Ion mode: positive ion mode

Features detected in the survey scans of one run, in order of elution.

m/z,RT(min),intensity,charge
169.972,18.14,1.9e1,-
145.927,18.15,3.6e1,-
100.504,18.15,2.0e1,-
127.452,18.15,1.3e1,-
108.961,18.15,1.1e1,-
414.739,18.16,4.2e1,-
145.932,18.16,3.8e1,-
171.993,18.16,2.3e1,-
457.760,18.16,1.4e1,-
103.959,18.16,1.1e1,-
134.476,18.16,8.1e0,-
276.890,18.18,1.9e1,-
140.948,18.18,1.3e1,-
131.973,18.19,2.2e1,-
153.938,18.19,1.7e1,-
149.949,18.20,1.7e1,-
131.969,18.20,1.3e1,-
146.979,18.21,1.1e1,-
129.954,18.21,7.7e0,-
147.964,18.22,1.2e1,-
126.964,18.23,1.6e1,-
184.985,18.24,9.1e0,-
412.751,18.25,9.1e0,-
108.958,18.25,7.9e0,-
110.019,18.26,3.1e1,-
275.886,18.26,1.7e1,-
158.001,18.26,8.1e0,-
339.837,18.26,8.1e0,-
111.973,18.27,3.7e1,-
100.928,18.27,1.1e1,-
169.981,18.27,7.6e0,-
154.986,18.28,3.7e1,-
455.750,18.28,1.3e1,-
110.015,18.29,2.1e1,-
138.976,18.29,1.1e1,-
126.969,18.29,8.1e0,-
139.965,18.30,3.8e1,-
117.936,18.30,3.1e1,-
118.941,18.30,1.7e1,-
140.947,18.31,7.5e0,-
143.959,18.32,4.3e1,-
142.958,18.33,4.5e1,-
293.841,18.33,1.7e1,-
287.887,18.35,2.0e1,-
165.450,18.35,1.0e1,-
146.937,18.36,1.6e1,-
144.932,18.36,1.1e1,-
156.962,18.38,1.4e1,-
414.733,18.38,1.8e1,-
107.950,18.38,1.1e1,-
139.018,18.38,9.1e0,-
159.966,18.39,4.8e1,-
100.509,18.39,1.1e1,-
111.023,18.39,1.0e1,-
117.933,18.40,3.1e1,-
241.879,18.41,1.7e1,-
149.950,18.41,1.1e1,-
131.924,18.41,1.0e1,-
107.955,18.42,1.1e1,-
338.841,18.43,4.0e1,-
217.857,18.43,9.9e0,-
111.019,18.43,9.1e0,-
258.885,18.44,5.5e1,-
112.953,18.44,1.9e1,-
100.933,18.44,1.3e1,-
334.864,18.44,1.1e1,-
112.958,18.45,2.2e1,-
114.966,18.46,2.7e1,-
153.942,18.46,9.1e0,-
131.933,18.46,9.1e0,-
128.949,18.48,6.2e1,-
115.964,18.49,1.4e1,-
236.945,18.49,1.2e1,-
139.963,18.50,3.4e1,-
156.968,18.51,8.1e0,-
258.880,18.52,4.8e1,-
259.880,18.52,1.8e1,-
115.967,18.53,2.1e1,-
117.935,18.55,3.6e1,-
131.958,18.55,1.2e1,-
129.954,18.56,1.0e1,-
235.867,18.56,1.0e1,-
159.963,18.57,2.8e1,-
135.946,18.58,2.5e1,-
117.933,18.59,3.8e1,-
114.963,18.59,2.4e1,-
107.947,18.59,1.2e1,-
310.846,18.59,1.1e1,-
131.972,18.59,9.1e0,-
107.953,18.60,1.1e1,-
163.936,18.60,9.1e0,-
128.953,18.61,5.4e1,-
182.973,18.63,2.0e1,-
236.950,18.64,9.1e0,-
338.840,18.65,1.7e1,-
100.933,18.65,1.4e1,-
143.957,18.66,4.2e1,-
112.956,18.68,1.4e1,-
258.886,18.69,3.9e1,-
107.950,18.69,1.7e1,-
234.943,18.69,1.2e1,-
276.899,18.69,8.1e0,-
142.959,18.71,2.9e1,-
163.939,18.71,1.4e1,-
117.936,18.72,3.4e1,-
146.934,18.74,2.3e1,-
130.964,18.76,4.2e1,-
100.930,18.77,1.4e1,-
235.879,18.78,9.9e0,-
118.941,18.82,4.5e1,-
143.959,18.83,3.2e1,-
135.944,18.90,3.0e1,-
414.749,18.91,9.1e0,-
258.884,18.92,2.6e1,-
146.940,18.92,2.0e1,-
159.967,18.94,1.7e1,-
107.951,18.95,2.2e1,-
145.932,18.96,4.3e1,-
143.956,18.96,3.3e1,-
414.749,18.99,1.1e1,-
408.793,18.99,9.1e0,-
143.960,19.00,2.9e1,-
149.954,19.00,1.1e1,-
114.965,19.03,2.1e1,-
143.954,19.06,3.2e1,-
139.964,19.07,1.8e1,-
182.971,19.07,1.6e1,-
130.966,19.10,3.6e1,-
163.943,19.11,2.3e1,-
159.963,19.11,1.5e1,-
235.872,19.14,8.0e0,-
263.863,19.16,1.2e1,-
117.935,19.19,4.2e1,-
139.959,19.19,1.8e1,-
163.938,19.20,1.8e1,-
146.935,19.21,1.8e1,-
159.960,19.23,1.5e1,-
107.948,19.25,1.4e1,-
186.952,19.26,3.3e1,-
143.957,19.26,2.8e1,-
126.967,19.28,8.1e0,-
186.956,19.30,3.2e1,-
263.864,19.31,1.7e1,-
142.957,19.31,1.2e1,-
100.931,19.32,1.1e1,-
193.927,19.32,8.7e0,-
145.926,19.35,4.1e1,-
114.965,19.35,1.1e1,-
139.021,19.35,8.6e0,-
128.948,19.36,4.5e1,-
408.788,19.36,9.1e0,-
112.952,19.36,8.2e0,-
113.965,19.37,4.7e1,-
117.935,19.37,3.5e1,-
145.929,19.40,3.8e1,-
414.730,19.41,9.1e0,-
145.933,19.42,3.8e1,-
